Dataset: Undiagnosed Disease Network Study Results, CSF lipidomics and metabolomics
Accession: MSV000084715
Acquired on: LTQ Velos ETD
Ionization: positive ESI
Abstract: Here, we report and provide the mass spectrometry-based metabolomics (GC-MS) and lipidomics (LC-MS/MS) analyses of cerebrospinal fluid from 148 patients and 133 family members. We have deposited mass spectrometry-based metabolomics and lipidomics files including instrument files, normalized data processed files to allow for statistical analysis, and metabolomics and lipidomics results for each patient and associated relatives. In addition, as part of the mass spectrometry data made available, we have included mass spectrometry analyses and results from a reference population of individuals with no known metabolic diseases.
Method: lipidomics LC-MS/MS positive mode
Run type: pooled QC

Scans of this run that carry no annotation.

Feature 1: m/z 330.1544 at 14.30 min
mass:145.1438; int:26 / mass:186.0516; int:100 / mass:255.2445; int:19 / mass:258.0729; int:32 / mass:268.2394; int:49 / mass:270.2087; int:81 / mass:294.0090; int:21 / mass:311.1969; int:24 / mass:312.2448; int:35 / mass:313.2037; int:28

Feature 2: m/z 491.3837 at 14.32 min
mass:270.2850; int:22 / mass:371.2748; int:36 / mass:373.0290; int:22 / mass:431.2343; int:29 / mass:433.1572; int:49 / mass:455.1536; int:72 / mass:456.2578; int:23 / mass:473.2645; int:100 / mass:474.2575; int:49 / mass:483.4550; int:21

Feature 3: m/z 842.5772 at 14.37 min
mass:724.4918; int:28 / mass:726.5171; int:32 / mass:757.1250; int:55 / mass:757.8563; int:35 / mass:783.8271; int:100 / mass:784.7258; int:57 / mass:806.1766; int:32 / mass:806.8873; int:37 / mass:823.9604; int:73 / mass:824.7206; int:77

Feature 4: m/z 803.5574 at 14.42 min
mass:203.1612; int:5 / mass:204.1474; int:6 / mass:219.1096; int:100 / mass:220.1278; int:85 / mass:221.1328; int:18 / mass:561.1716; int:3 / mass:729.3929; int:5 / mass:730.4624; int:12 / mass:785.0748; int:11 / mass:786.3533; int:81

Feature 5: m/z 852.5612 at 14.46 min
mass:465.3294; int:7 / mass:495.4164; int:5 / mass:552.2444; int:6 / mass:634.1249; int:6 / mass:639.4645; int:21 / mass:765.3654; int:100 / mass:766.7555; int:4 / mass:778.3490; int:5 / mass:796.3818; int:8 / mass:834.5012; int:37

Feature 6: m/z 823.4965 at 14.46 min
mass:127.0152; int:6 / mass:227.0683; int:13 / mass:245.0939; int:8 / mass:309.2794; int:6 / mass:339.2890; int:25 / mass:401.2086; int:15 / mass:465.2968; int:52 / mass:639.4372; int:47 / mass:767.4408; int:10 / mass:823.4870; int:100

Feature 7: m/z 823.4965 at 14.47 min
mass:465.2668; int:15 / mass:604.2908; int:2 / mass:605.3889; int:2 / mass:639.3954; int:19 / mass:764.1335; int:3 / mass:765.3964; int:100 / mass:766.5181; int:3 / mass:767.4982; int:3

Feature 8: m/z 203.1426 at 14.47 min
mass:69.1019; int:10 / mass:109.0389; int:9 / mass:121.1425; int:26 / mass:133.0638; int:39 / mass:143.0653; int:57 / mass:143.9484; int:9 / mass:161.1556; int:100 / mass:162.0365; int:17 / mass:187.0963; int:17 / mass:188.2025; int:35

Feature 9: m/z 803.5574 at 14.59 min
mass:203.1463; int:8 / mass:204.2208; int:6 / mass:219.1336; int:100 / mass:220.1832; int:85 / mass:221.2416; int:15 / mass:561.4636; int:3 / mass:729.6992; int:9 / mass:730.5208; int:13 / mass:785.2900; int:10 / mass:786.3718; int:71

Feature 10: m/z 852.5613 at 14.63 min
mass:765.3932; int:41 / mass:767.8273; int:32 / mass:792.1510; int:49 / mass:793.6300; int:54 / mass:794.8100; int:100 / mass:808.5844; int:43 / mass:816.2753; int:39 / mass:834.0799; int:69 / mass:835.2850; int:40 / mass:843.9371; int:31

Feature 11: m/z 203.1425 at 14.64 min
mass:116.0689; int:17 / mass:125.0981; int:10 / mass:133.0999; int:9 / mass:143.0564; int:100 / mass:145.0444; int:14 / mass:150.0818; int:9 / mass:157.1410; int:24 / mass:162.0805; int:20 / mass:185.1994; int:51 / mass:188.0913; int:11

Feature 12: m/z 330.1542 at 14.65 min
mass:145.1415; int:17 / mass:186.0447; int:100 / mass:207.1802; int:21 / mass:256.2979; int:15 / mass:268.3224; int:28 / mass:270.2011; int:37 / mass:270.8870; int:17 / mass:311.2519; int:22 / mass:312.2880; int:31 / mass:313.3154; int:17

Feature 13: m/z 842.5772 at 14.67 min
mass:463.1763; int:100 / mass:469.3000; int:66 / mass:696.5331; int:81 / mass:699.3201; int:100 / mass:722.4590; int:54 / mass:758.0439; int:96 / mass:784.4196; int:91 / mass:799.2568; int:56 / mass:810.6025; int:79 / mass:824.5095; int:54

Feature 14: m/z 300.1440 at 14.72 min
mass:168.1032; int:4 / mass:173.0301; int:6 / mass:216.1684; int:6 / mass:226.1542; int:6 / mass:240.0020; int:5 / mass:281.3432; int:5 / mass:282.2972; int:18 / mass:283.1338; int:33 / mass:285.1867; int:6 / mass:300.1425; int:100

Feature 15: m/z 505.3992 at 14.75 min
mass:387.0634; int:19 / mass:445.2409; int:20 / mass:446.9521; int:35 / mass:447.8789; int:13 / mass:469.0333; int:27 / mass:469.7166; int:16 / mass:487.2565; int:100 / mass:488.2932; int:69 / mass:496.8154; int:80 / mass:497.4787; int:55

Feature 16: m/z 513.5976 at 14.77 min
mass:196.0979; int:2 / mass:213.1245; int:100 / mass:214.1278; int:3 / mass:513.5982; int:24

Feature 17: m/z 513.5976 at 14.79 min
mass:196.0889; int:3 / mass:213.1070; int:100 / mass:214.0823; int:4

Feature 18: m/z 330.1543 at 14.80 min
mass:145.0931; int:7 / mass:186.0700; int:22 / mass:207.1038; int:6 / mass:258.1070; int:4 / mass:272.3349; int:3 / mass:294.1392; int:4 / mass:311.2751; int:5 / mass:312.2721; int:14 / mass:313.1311; int:5 / mass:330.1512; int:100

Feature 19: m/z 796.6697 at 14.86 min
mass:182.0323; int:5 / mass:314.1261; int:12 / mass:369.1826; int:7 / mass:370.1889; int:12 / mass:440.1343; int:47 / mass:482.5063; int:18 / mass:496.1968; int:58 / mass:497.1996; int:4 / mass:614.6003; int:4 / mass:670.6627; int:100

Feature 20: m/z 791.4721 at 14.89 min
mass:105.9214; int:4 / mass:137.0907; int:4 / mass:141.1394; int:5 / mass:195.0416; int:29 / mass:433.2708; int:100 / mass:439.1266; int:35 / mass:473.3398; int:4 / mass:495.1906; int:42 / mass:740.4172; int:5 / mass:791.4732; int:16

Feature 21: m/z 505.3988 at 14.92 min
mass:387.1610; int:18 / mass:407.2615; int:22 / mass:447.0908; int:25 / mass:447.9420; int:33 / mass:469.2615; int:17 / mass:470.1833; int:19 / mass:487.4993; int:47 / mass:488.3912; int:54 / mass:496.7644; int:100 / mass:497.4443; int:58

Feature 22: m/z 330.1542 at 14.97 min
mass:145.0421; int:34 / mass:186.0524; int:100 / mass:258.1494; int:26 / mass:268.2000; int:33 / mass:269.3233; int:17 / mass:270.2401; int:43 / mass:272.1619; int:18 / mass:311.3792; int:31 / mass:312.3070; int:35 / mass:313.2488; int:17

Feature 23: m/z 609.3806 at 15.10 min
mass:363.2859; int:27 / mass:419.2227; int:100 / mass:475.2917; int:76 / mass:549.0305; int:16 / mass:551.3036; int:24 / mass:553.2721; int:14 / mass:571.4559; int:13 / mass:573.3451; int:20 / mass:591.5401; int:32 / mass:592.4747; int:36

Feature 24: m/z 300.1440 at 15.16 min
mass:106.0410; int:24 / mass:159.1813; int:22 / mass:199.0552; int:22 / mass:215.2396; int:29 / mass:217.1953; int:13 / mass:238.9658; int:46 / mass:240.9694; int:24 / mass:254.2097; int:22 / mass:282.1652; int:100 / mass:283.2402; int:69

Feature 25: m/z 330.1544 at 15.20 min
mass:145.1608; int:31 / mass:186.0410; int:100 / mass:207.1899; int:29 / mass:258.1736; int:14 / mass:268.2120; int:40 / mass:270.2055; int:42 / mass:272.1632; int:19 / mass:311.3304; int:27 / mass:312.2249; int:49 / mass:313.1927; int:27

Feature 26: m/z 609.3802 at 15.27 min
mass:355.0548; int:55 / mass:471.4666; int:29 / mass:475.2296; int:30 / mass:549.2493; int:74 / mass:550.1721; int:65 / mass:551.1847; int:73 / mass:552.0669; int:48 / mass:572.9915; int:84 / mass:591.4996; int:100 / mass:592.3688; int:99

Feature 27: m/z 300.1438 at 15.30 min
mass:132.1554; int:8 / mass:186.1545; int:15 / mass:200.1757; int:19 / mass:240.0696; int:27 / mass:241.3047; int:16 / mass:242.0493; int:14 / mass:244.0564; int:7 / mass:245.0206; int:8 / mass:282.1772; int:51 / mass:283.2314; int:100

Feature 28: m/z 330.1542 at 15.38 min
mass:145.1812; int:19 / mass:185.9573; int:100 / mass:258.1600; int:13 / mass:268.2758; int:52 / mass:270.2188; int:39 / mass:272.1103; int:9 / mass:293.9585; int:9 / mass:311.2161; int:23 / mass:312.3156; int:35 / mass:313.1333; int:23

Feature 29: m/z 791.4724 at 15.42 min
mass:313.1214; int:6 / mass:369.1827; int:13 / mass:419.2592; int:5 / mass:421.8633; int:3 / mass:439.1280; int:39 / mass:495.1908; int:75 / mass:607.4127; int:100 / mass:638.6970; int:4 / mass:733.4229; int:8 / mass:791.4676; int:15

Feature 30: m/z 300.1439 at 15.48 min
mass:92.9974; int:8 / mass:152.1465; int:11 / mass:168.1586; int:10 / mass:170.1018; int:11 / mass:201.2040; int:13 / mass:205.0068; int:10 / mass:240.1062; int:26 / mass:245.2495; int:17 / mass:281.8261; int:34 / mass:282.9597; int:100

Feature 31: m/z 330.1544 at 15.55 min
mass:145.1088; int:32 / mass:186.0394; int:100 / mass:207.1373; int:16 / mass:237.2437; int:15 / mass:258.1366; int:14 / mass:268.2351; int:27 / mass:270.3287; int:42 / mass:311.3533; int:23 / mass:312.2114; int:35 / mass:313.3448; int:24

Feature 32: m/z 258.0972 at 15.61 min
mass:138.1184; int:15 / mass:151.1688; int:14 / mass:186.1988; int:16 / mass:198.1249; int:33 / mass:199.0454; int:15 / mass:200.0366; int:48 / mass:201.1907; int:27 / mass:220.1242; int:18 / mass:240.2234; int:100 / mass:241.2329; int:60

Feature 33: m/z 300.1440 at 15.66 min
mass:105.0748; int:7 / mass:168.0130; int:15 / mass:203.0113; int:7 / mass:240.1541; int:34 / mass:241.9796; int:11 / mass:254.2348; int:15 / mass:263.7974; int:18 / mass:272.2705; int:12 / mass:282.2832; int:51 / mass:283.2180; int:100

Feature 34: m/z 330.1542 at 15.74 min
mass:130.1451; int:17 / mass:145.1280; int:42 / mass:170.9938; int:15 / mass:186.0767; int:100 / mass:207.1502; int:17 / mass:258.1425; int:21 / mass:268.2072; int:52 / mass:311.2162; int:38 / mass:312.2993; int:57 / mass:313.2610; int:25

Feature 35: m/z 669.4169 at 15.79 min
mass:369.1618; int:12 / mass:553.1454; int:7 / mass:557.0496; int:5 / mass:583.9451; int:7 / mass:609.4493; int:5 / mass:611.2864; int:41 / mass:611.8880; int:7 / mass:613.1635; int:79 / mass:651.4416; int:10 / mass:669.4227; int:100

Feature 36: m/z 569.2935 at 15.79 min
mass:401.1068; int:19 / mass:457.1688; int:100 / mass:513.2313; int:15

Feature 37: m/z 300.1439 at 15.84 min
mass:168.0919; int:12 / mass:171.0548; int:10 / mass:197.1597; int:12 / mass:232.2053; int:19 / mass:239.9864; int:23 / mass:242.1917; int:22 / mass:257.2007; int:11 / mass:258.9286; int:11 / mass:261.9467; int:14 / mass:283.1936; int:100

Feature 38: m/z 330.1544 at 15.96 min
mass:186.1127; int:100 / mass:207.1380; int:20 / mass:258.1217; int:23 / mass:268.2537; int:40 / mass:269.2237; int:15 / mass:270.2584; int:36 / mass:272.1680; int:30 / mass:311.2740; int:29 / mass:312.2639; int:33 / mass:313.1686; int:32

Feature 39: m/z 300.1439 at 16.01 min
mass:109.1166; int:12 / mass:198.1955; int:14 / mass:205.1649; int:15 / mass:239.0435; int:12 / mass:240.0714; int:50 / mass:242.1776; int:25 / mass:257.9417; int:15 / mass:272.0460; int:13 / mass:282.1376; int:40 / mass:283.0807; int:100

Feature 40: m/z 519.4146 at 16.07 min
mass:290.2769; int:39 / mass:291.2191; int:37 / mass:311.1687; int:27 / mass:401.1310; int:17 / mass:459.1202; int:21 / mass:460.5077; int:23 / mass:461.2044; int:26 / mass:483.0589; int:36 / mass:501.4536; int:100 / mass:502.4261; int:20

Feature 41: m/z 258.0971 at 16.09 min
mass:183.2276; int:22 / mass:186.1531; int:14 / mass:189.9572; int:16 / mass:197.9396; int:25 / mass:200.0130; int:34 / mass:201.0864; int:17 / mass:212.0552; int:19 / mass:230.2685; int:23 / mass:240.2501; int:100 / mass:241.3059; int:78

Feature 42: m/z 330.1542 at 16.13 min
mass:145.1851; int:22 / mass:186.0600; int:100 / mass:207.1544; int:24 / mass:255.2327; int:10 / mass:258.1404; int:17 / mass:270.3032; int:39 / mass:272.1532; int:11 / mass:311.1612; int:20 / mass:312.3592; int:31 / mass:313.3088; int:37

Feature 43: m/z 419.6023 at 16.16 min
mass:100.1119; int:100 / mass:119.1290; int:11

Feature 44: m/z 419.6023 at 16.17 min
mass:100.1184; int:100 / mass:119.1008; int:4 / mass:275.0775; int:2

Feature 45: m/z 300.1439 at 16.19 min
mass:202.1494; int:20 / mass:232.1636; int:10 / mass:240.0300; int:18 / mass:241.0496; int:21 / mass:242.1046; int:13 / mass:258.9640; int:19 / mass:264.0716; int:12 / mass:282.1743; int:50 / mass:283.3002; int:100 / mass:284.1165; int:9

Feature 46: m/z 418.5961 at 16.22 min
mass:101.1122; int:11 / mass:344.6780; int:13 / mass:347.2121; int:100

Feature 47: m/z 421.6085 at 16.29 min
mass:100.2435; int:16 / mass:101.2372; int:7 / mass:346.7760; int:29 / mass:347.6244; int:100 / mass:348.5655; int:7

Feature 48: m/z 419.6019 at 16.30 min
mass:100.1120; int:100 / mass:101.1153; int:6 / mass:119.1290; int:10

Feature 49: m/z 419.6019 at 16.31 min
mass:278.3491; int:23 / mass:302.8544; int:100 / mass:349.0801; int:40 / mass:379.0373; int:36 / mass:402.3033; int:54

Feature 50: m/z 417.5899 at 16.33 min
mass:100.1118; int:100

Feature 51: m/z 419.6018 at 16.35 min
mass:100.1118; int:100 / mass:119.1288; int:10

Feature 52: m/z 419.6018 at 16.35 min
mass:100.0852; int:100 / mass:101.1360; int:4 / mass:119.1200; int:6 / mass:347.4027; int:18

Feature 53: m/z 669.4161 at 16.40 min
mass:172.8631; int:7 / mass:369.1806; int:10 / mass:377.4110; int:8 / mass:387.0886; int:13 / mass:443.1631; int:9 / mass:499.2388; int:100 / mass:500.2401; int:18 / mass:555.3019; int:77 / mass:556.3059; int:22 / mass:611.3607; int:18

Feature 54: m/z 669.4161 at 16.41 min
mass:283.1995; int:2 / mass:557.2718; int:2 / mass:611.2452; int:100 / mass:612.2297; int:8 / mass:613.1876; int:45 / mass:641.9619; int:2 / mass:651.3701; int:5 / mass:652.3384; int:4 / mass:658.4722; int:2

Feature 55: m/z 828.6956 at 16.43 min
mass:127.0154; int:19 / mass:128.0217; int:14 / mass:189.0310; int:4 / mass:227.0683; int:4 / mass:228.0742; int:38 / mass:245.0938; int:15 / mass:246.0997; int:12 / mass:402.2150; int:28 / mass:528.5482; int:100 / mass:702.6885; int:97

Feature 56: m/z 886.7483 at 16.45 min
mass:528.4872; int:20 / mass:702.6462; int:24 / mass:828.5574; int:100 / mass:829.2152; int:2

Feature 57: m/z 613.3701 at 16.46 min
mass:444.1800; int:4 / mass:445.1840; int:5 / mass:499.2383; int:6 / mass:500.2429; int:49 / mass:501.2456; int:100 / mass:556.3052; int:11 / mass:557.3087; int:52 / mass:613.3723; int:7

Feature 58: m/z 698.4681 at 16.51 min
mass:453.5175; int:4 / mass:467.4040; int:2 / mass:481.4665; int:3 / mass:611.3344; int:100 / mass:613.0765; int:3 / mass:638.2866; int:3 / mass:639.8904; int:3 / mass:640.4929; int:3 / mass:680.4998; int:3 / mass:681.5010; int:8

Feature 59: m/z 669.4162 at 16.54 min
mass:371.1206; int:4 / mass:553.3995; int:5 / mass:557.2595; int:6 / mass:577.6854; int:3 / mass:611.3756; int:100 / mass:613.1940; int:44 / mass:650.4305; int:5 / mass:651.5065; int:6 / mass:652.2836; int:9 / mass:660.4752; int:5

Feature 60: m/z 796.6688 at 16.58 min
mass:195.0418; int:20 / mass:196.0479; int:40 / mass:246.1003; int:2 / mass:440.1343; int:46 / mass:441.1384; int:2 / mass:495.5172; int:6 / mass:496.1971; int:33 / mass:496.5221; int:100 / mass:497.2011; int:2

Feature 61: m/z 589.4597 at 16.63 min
mass:469.2945; int:33 / mass:528.9449; int:18 / mass:529.8671; int:7 / mass:531.2981; int:100 / mass:532.0927; int:9 / mass:552.8694; int:10 / mass:556.8018; int:6 / mass:571.3888; int:29 / mass:572.3691; int:10 / mass:580.5397; int:7

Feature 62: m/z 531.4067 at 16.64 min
mass:97.1034; int:2 / mass:111.0676; int:10 / mass:125.0770; int:3 / mass:167.1197; int:5 / mass:185.1648; int:4 / mass:273.1340; int:45 / mass:291.0981; int:32 / mass:345.1610; int:100 / mass:345.8249; int:3 / mass:513.3173; int:50

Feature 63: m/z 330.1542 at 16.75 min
mass:145.1580; int:21 / mass:186.0438; int:100 / mass:207.1764; int:24 / mass:257.9633; int:18 / mass:268.2380; int:32 / mass:270.3117; int:56 / mass:272.2536; int:13 / mass:311.2735; int:15 / mass:312.2232; int:43 / mass:313.2094; int:20

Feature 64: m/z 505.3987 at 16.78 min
mass:386.1555; int:11 / mass:420.7490; int:17 / mass:446.3036; int:19 / mass:447.2094; int:20 / mass:470.6700; int:15 / mass:473.4880; int:13 / mass:487.4228; int:44 / mass:488.3269; int:34 / mass:496.9737; int:94 / mass:505.3917; int:100

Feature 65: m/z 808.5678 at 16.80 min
mass:184.0372; int:19 / mass:537.3539; int:15 / mass:621.4706; int:25 / mass:648.4984; int:13 / mass:649.5122; int:63 / mass:650.4761; int:100 / mass:666.4773; int:22 / mass:678.5181; int:12 / mass:694.4770; int:6 / mass:762.6223; int:13

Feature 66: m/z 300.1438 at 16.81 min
mass:141.0181; int:19 / mass:168.0914; int:22 / mass:170.9920; int:29 / mass:199.9883; int:22 / mass:240.1703; int:26 / mass:240.9239; int:20 / mass:242.1457; int:23 / mass:264.2249; int:18 / mass:282.1610; int:46 / mass:283.2484; int:100

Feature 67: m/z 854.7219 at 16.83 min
mass:184.0726; int:4 / mass:195.0426; int:7 / mass:196.0479; int:14 / mass:286.9882; int:6 / mass:440.1344; int:33 / mass:495.5204; int:7 / mass:496.1970; int:40 / mass:496.5221; int:100 / mass:740.6072; int:6 / mass:796.6685; int:6

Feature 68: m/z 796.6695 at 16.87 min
mass:195.0417; int:20 / mass:196.0477; int:39 / mass:246.1000; int:2 / mass:440.1341; int:47 / mass:441.1384; int:2 / mass:495.5170; int:5 / mass:496.1970; int:33 / mass:496.5218; int:100 / mass:497.2000; int:2

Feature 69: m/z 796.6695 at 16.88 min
mass:440.0828; int:2 / mass:495.8107; int:10 / mass:496.4613; int:100 / mass:497.0984; int:3 / mass:740.5383; int:16

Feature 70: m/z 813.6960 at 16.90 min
mass:476.4260; int:4 / mass:672.4074; int:6 / mass:753.3709; int:3 / mass:754.4417; int:4 / mass:755.4326; int:5 / mass:795.6047; int:6 / mass:796.6093; int:100

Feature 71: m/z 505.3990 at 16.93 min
mass:387.1007; int:26 / mass:445.2284; int:36 / mass:446.3880; int:20 / mass:447.1680; int:30 / mass:461.7706; int:16 / mass:469.8858; int:18 / mass:487.4116; int:98 / mass:488.4191; int:58 / mass:496.9751; int:100 / mass:505.3964; int:89

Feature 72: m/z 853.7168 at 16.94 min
mass:120.9657; int:24 / mass:227.1994; int:14 / mass:255.2303; int:26 / mass:389.3047; int:20 / mass:411.2856; int:14 / mass:440.1331; int:27 / mass:465.4887; int:28 / mass:495.5153; int:100 / mass:496.1973; int:34 / mass:509.2609; int:15

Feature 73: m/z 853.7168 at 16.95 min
mass:465.3535; int:10 / mass:495.5020; int:4 / mass:509.3126; int:19 / mass:768.4573; int:2 / mass:794.5129; int:8 / mass:795.6326; int:100 / mass:796.2739; int:4 / mass:797.4993; int:3 / mass:817.5596; int:4 / mass:835.7814; int:7

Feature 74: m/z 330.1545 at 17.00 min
mass:145.1906; int:21 / mass:186.0765; int:100 / mass:207.2342; int:19 / mass:238.2785; int:21 / mass:258.1845; int:29 / mass:269.3145; int:24 / mass:270.1674; int:54 / mass:311.2592; int:24 / mass:312.2266; int:46 / mass:313.3882; int:34

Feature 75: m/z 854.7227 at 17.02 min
mass:712.6329; int:5 / mass:722.3792; int:5 / mass:739.4589; int:7 / mass:794.9489; int:6 / mass:795.7429; int:6 / mass:796.7983; int:28 / mass:797.6243; int:100 / mass:819.5495; int:17 / mass:837.3254; int:13 / mass:838.5311; int:32

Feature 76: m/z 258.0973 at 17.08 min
mass:198.0926; int:49 / mass:199.1128; int:23 / mass:200.0705; int:29 / mass:201.2481; int:26 / mass:216.1631; int:19 / mass:217.1180; int:20 / mass:227.9863; int:22 / mass:239.1588; int:12 / mass:240.2129; int:100 / mass:241.2213; int:56

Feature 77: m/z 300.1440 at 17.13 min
mass:110.0609; int:2 / mass:222.1841; int:3 / mass:242.2554; int:5 / mass:243.2163; int:2 / mass:264.0491; int:7 / mass:265.2679; int:4 / mass:270.0401; int:3 / mass:282.2278; int:27 / mass:283.1863; int:17 / mass:300.1438; int:100

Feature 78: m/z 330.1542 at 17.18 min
mass:145.1101; int:22 / mass:186.0443; int:100 / mass:207.1586; int:21 / mass:258.1306; int:24 / mass:268.2764; int:44 / mass:270.2455; int:50 / mass:272.2239; int:21 / mass:311.2775; int:31 / mass:312.2654; int:33 / mass:313.1878; int:18

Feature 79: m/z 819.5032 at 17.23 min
mass:184.0733; int:9 / mass:195.0419; int:22 / mass:348.0407; int:4 / mass:426.7605; int:4 / mass:439.1287; int:29 / mass:457.2057; int:4 / mass:461.3022; int:100 / mass:464.4810; int:4 / mass:495.1898; int:41 / mass:761.4229; int:4

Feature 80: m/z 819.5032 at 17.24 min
mass:461.3715; int:3 / mass:759.6299; int:2 / mass:761.4266; int:100 / mass:783.1750; int:3

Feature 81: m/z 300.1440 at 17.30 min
mass:168.0089; int:33 / mass:184.1495; int:32 / mass:188.0344; int:28 / mass:214.9586; int:61 / mass:240.1448; int:40 / mass:241.0032; int:49 / mass:244.1202; int:30 / mass:264.1372; int:53 / mass:282.2340; int:90 / mass:283.2824; int:100

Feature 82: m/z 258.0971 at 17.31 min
mass:168.0584; int:37 / mass:183.0816; int:36 / mass:186.1143; int:29 / mass:198.0529; int:35 / mass:201.1883; int:37 / mass:211.2146; int:23 / mass:215.9765; int:27 / mass:230.1931; int:42 / mass:240.2319; int:77 / mass:241.2079; int:100

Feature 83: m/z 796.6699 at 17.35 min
mass:182.0324; int:6 / mass:314.1264; int:14 / mass:369.1828; int:8 / mass:370.1891; int:13 / mass:440.1347; int:49 / mass:482.5067; int:19 / mass:496.1972; int:57 / mass:497.2001; int:4 / mass:614.6005; int:4 / mass:670.6633; int:100

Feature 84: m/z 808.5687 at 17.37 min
mass:184.0302; int:50 / mass:222.0348; int:12 / mass:537.2664; int:51 / mass:606.4923; int:16 / mass:620.4897; int:13 / mass:621.4253; int:75 / mass:649.4472; int:24 / mass:650.4350; int:100 / mass:666.4045; int:55 / mass:762.6141; int:34

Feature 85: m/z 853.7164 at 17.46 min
mass:440.1317; int:25 / mass:448.2820; int:43 / mass:449.2852; int:44 / mass:492.3409; int:20 / mass:493.3461; int:33 / mass:496.1964; int:52 / mass:523.2072; int:20 / mass:536.4725; int:21 / mass:669.6565; int:100 / mass:757.4865; int:26

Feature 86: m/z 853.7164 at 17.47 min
mass:492.2326; int:9 / mass:583.1556; int:10 / mass:584.1327; int:10 / mass:740.5151; int:8 / mass:793.4592; int:12 / mass:794.4714; int:17 / mass:795.6122; int:100 / mass:801.3726; int:13 / mass:802.4610; int:13 / mass:803.4572; int:14

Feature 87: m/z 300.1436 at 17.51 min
mass:200.0762; int:11 / mass:240.0439; int:10 / mass:242.1075; int:13 / mass:243.0164; int:8 / mass:255.3068; int:11 / mass:256.9141; int:9 / mass:258.9444; int:8 / mass:265.2411; int:30 / mass:282.1726; int:40 / mass:283.1278; int:100

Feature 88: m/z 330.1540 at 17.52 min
mass:145.1628; int:36 / mass:186.0153; int:100 / mass:207.0651; int:17 / mass:238.2791; int:11 / mass:256.2537; int:12 / mass:268.2800; int:26 / mass:270.2505; int:33 / mass:311.2170; int:15 / mass:312.2401; int:16 / mass:313.1638; int:22

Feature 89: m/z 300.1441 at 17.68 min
mass:190.8416; int:19 / mass:198.1344; int:13 / mass:199.1005; int:7 / mass:228.9819; int:10 / mass:242.0699; int:16 / mass:244.0300; int:8 / mass:258.1983; int:25 / mass:282.1178; int:63 / mass:283.2141; int:100 / mass:289.0299; int:11

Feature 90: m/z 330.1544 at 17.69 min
mass:145.0840; int:35 / mass:186.0959; int:100 / mass:207.2004; int:20 / mass:258.1378; int:28 / mass:268.2111; int:40 / mass:270.2515; int:39 / mass:272.1752; int:16 / mass:288.2632; int:16 / mass:311.2755; int:28 / mass:312.3826; int:36

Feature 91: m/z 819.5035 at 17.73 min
mass:111.0226; int:3 / mass:184.0734; int:8 / mass:313.1213; int:9 / mass:369.1816; int:7 / mass:439.1283; int:40 / mass:447.2861; int:9 / mass:495.1906; int:73 / mass:635.4434; int:100 / mass:659.8049; int:3 / mass:761.4524; int:6

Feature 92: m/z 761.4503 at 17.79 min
mass:181.0260; int:11 / mass:195.0419; int:2 / mass:283.1092; int:3 / mass:313.1197; int:23 / mass:369.1823; int:24 / mass:439.1281; int:63 / mass:447.2865; int:22 / mass:495.1907; int:61 / mass:579.3801; int:4 / mass:635.4428; int:100

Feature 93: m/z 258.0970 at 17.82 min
mass:198.0550; int:33 / mass:198.9183; int:25 / mass:201.2174; int:18 / mass:216.1713; int:28 / mass:220.1220; int:23 / mass:230.2676; int:27 / mass:239.1822; int:35 / mass:240.0532; int:79 / mass:241.2014; int:100 / mass:249.8516; int:19

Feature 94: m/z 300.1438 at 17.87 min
mass:200.8424; int:17 / mass:225.0086; int:17 / mass:240.0663; int:16 / mass:242.9875; int:45 / mass:244.1280; int:17 / mass:245.2637; int:23 / mass:254.2625; int:22 / mass:264.1609; int:12 / mass:282.2295; int:93 / mass:283.1312; int:100

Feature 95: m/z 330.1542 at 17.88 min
mass:145.1261; int:16 / mass:186.0379; int:100 / mass:201.1863; int:9 / mass:207.1405; int:18 / mass:258.1552; int:18 / mass:268.2843; int:35 / mass:272.0425; int:13 / mass:311.2838; int:22 / mass:312.2372; int:41 / mass:313.3020; int:8

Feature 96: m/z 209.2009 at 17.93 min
mass:139.1337; int:20 / mass:149.0337; int:100 / mass:151.0121; int:2 / mass:153.0584; int:6 / mass:166.9558; int:47 / mass:173.1998; int:2 / mass:182.1896; int:29 / mass:191.0656; int:85

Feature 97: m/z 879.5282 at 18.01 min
mass:181.0261; int:8 / mass:313.1200; int:14 / mass:369.1826; int:24 / mass:391.2245; int:16 / mass:523.3189; int:3 / mass:557.2070; int:23 / mass:579.3813; int:100 / mass:580.3862; int:5 / mass:613.2690; int:52 / mass:669.3315; int:29

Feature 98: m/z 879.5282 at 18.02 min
mass:579.3680; int:100 / mass:613.2220; int:9 / mass:669.2911; int:26 / mass:823.4097; int:26

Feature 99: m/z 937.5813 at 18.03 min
mass:579.4745; int:7 / mass:666.0988; int:6 / mass:793.9047; int:5 / mass:805.5356; int:6 / mass:852.0765; int:8 / mass:863.3543; int:5 / mass:879.3897; int:100 / mass:880.2996; int:7 / mass:902.1709; int:9 / mass:920.1824; int:4

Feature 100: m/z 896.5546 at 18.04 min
mass:596.4886; int:40 / mass:611.4819; int:29 / mass:778.5016; int:48 / mass:780.5542; int:30 / mass:837.5992; int:12 / mass:838.5111; int:100 / mass:839.4570; int:26 / mass:840.4652; int:13 / mass:878.6250; int:17 / mass:879.6555; int:96

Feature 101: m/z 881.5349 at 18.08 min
mass:369.1823; int:23 / mass:370.1860; int:24 / mass:558.2096; int:23 / mass:579.3804; int:33 / mass:580.3837; int:95 / mass:581.3871; int:100 / mass:614.2718; int:50 / mass:615.2748; int:51 / mass:670.3352; int:27 / mass:671.3382; int:31

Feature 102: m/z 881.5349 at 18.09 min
mass:579.4195; int:38 / mass:580.3867; int:100 / mass:581.3177; int:64 / mass:614.2603; int:8 / mass:615.2525; int:6 / mass:669.3400; int:7 / mass:670.3340; int:23 / mass:671.3049; int:18 / mass:824.4987; int:18 / mass:825.4456; int:29

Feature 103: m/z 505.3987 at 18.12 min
mass:385.2888; int:13 / mass:431.0540; int:15 / mass:447.3972; int:11 / mass:449.1686; int:21 / mass:471.2869; int:9 / mass:487.4314; int:71 / mass:488.3538; int:49 / mass:495.7721; int:9 / mass:496.9713; int:100 / mass:505.4031; int:68

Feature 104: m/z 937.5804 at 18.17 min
mass:725.6377; int:11 / mass:726.6613; int:13 / mass:781.4454; int:10 / mass:810.8835; int:11 / mass:877.5084; int:55 / mass:878.5895; int:10 / mass:879.5966; int:100 / mass:880.6950; int:48 / mass:888.6401; int:37 / mass:901.5480; int:10

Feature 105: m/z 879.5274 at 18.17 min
mass:181.0260; int:7 / mass:283.1092; int:2 / mass:313.1197; int:15 / mass:369.1823; int:24 / mass:391.2240; int:17 / mass:523.3179; int:3 / mass:557.2063; int:22 / mass:579.3807; int:100 / mass:613.2682; int:53 / mass:669.3310; int:29

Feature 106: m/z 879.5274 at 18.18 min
mass:579.3404; int:100 / mass:580.0084; int:2 / mass:613.2172; int:9 / mass:669.2930; int:25 / mass:823.4126; int:27

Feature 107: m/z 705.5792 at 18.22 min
mass:184.0732; int:100 / mass:185.0767; int:27 / mass:186.0776; int:12

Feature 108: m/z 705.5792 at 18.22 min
mass:184.0810; int:100 / mass:185.0409; int:28 / mass:186.0520; int:11 / mass:686.6138; int:4 / mass:687.6059; int:13

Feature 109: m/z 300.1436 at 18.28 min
mass:109.0888; int:21 / mass:177.1772; int:8 / mass:212.1740; int:8 / mass:232.0066; int:10 / mass:240.2821; int:39 / mass:254.2726; int:7 / mass:256.9730; int:11 / mass:259.0767; int:10 / mass:282.1727; int:100 / mass:283.1591; int:73

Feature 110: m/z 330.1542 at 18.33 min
mass:145.0888; int:7 / mass:186.0827; int:31 / mass:207.2369; int:5 / mass:258.0815; int:4 / mass:268.2203; int:11 / mass:270.2620; int:11 / mass:311.3437; int:5 / mass:312.2707; int:12 / mass:313.0134; int:7 / mass:330.1525; int:100

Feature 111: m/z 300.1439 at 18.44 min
mass:113.0219; int:5 / mass:152.1655; int:3 / mass:159.1443; int:2 / mass:168.1796; int:2 / mass:242.8600; int:11 / mass:255.1711; int:5 / mass:259.0336; int:3 / mass:282.2820; int:27 / mass:283.0637; int:23 / mass:300.1437; int:100

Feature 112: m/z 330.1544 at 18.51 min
mass:186.0826; int:100 / mass:207.2128; int:33 / mass:255.2096; int:14 / mass:257.0539; int:13 / mass:258.1432; int:28 / mass:268.3098; int:50 / mass:270.3329; int:53 / mass:272.2334; int:14 / mass:312.2880; int:56 / mass:313.2128; int:21

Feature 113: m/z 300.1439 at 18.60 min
mass:168.0779; int:15 / mass:186.0367; int:39 / mass:200.0603; int:13 / mass:214.2447; int:21 / mass:232.2345; int:18 / mass:240.0801; int:41 / mass:255.0183; int:25 / mass:264.1685; int:12 / mass:265.2668; int:33 / mass:283.2423; int:100

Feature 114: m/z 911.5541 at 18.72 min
mass:189.0310; int:14 / mass:241.0625; int:6 / mass:245.0937; int:39 / mass:281.2474; int:12 / mass:301.1561; int:5 / mass:311.2581; int:43 / mass:401.2086; int:51 / mass:611.4067; int:100

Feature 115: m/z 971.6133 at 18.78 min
mass:611.3987; int:25 / mass:612.3812; int:48 / mass:613.3588; int:16 / mass:911.6489; int:15 / mass:912.5565; int:100 / mass:913.4683; int:45

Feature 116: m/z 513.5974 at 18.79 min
mass:120.0665; int:4 / mass:195.0916; int:22 / mass:213.1245; int:78 / mass:214.1278; int:3 / mass:513.5978; int:100

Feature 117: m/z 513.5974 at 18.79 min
mass:195.0904; int:40 / mass:213.0953; int:100 / mass:214.1522; int:4 / mass:420.5042; int:47 / mass:496.3535; int:8 / mass:504.9444; int:5

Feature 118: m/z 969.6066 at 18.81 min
mass:611.4239; int:73 / mass:910.9719; int:15 / mass:911.5947; int:100 / mass:912.2535; int:3
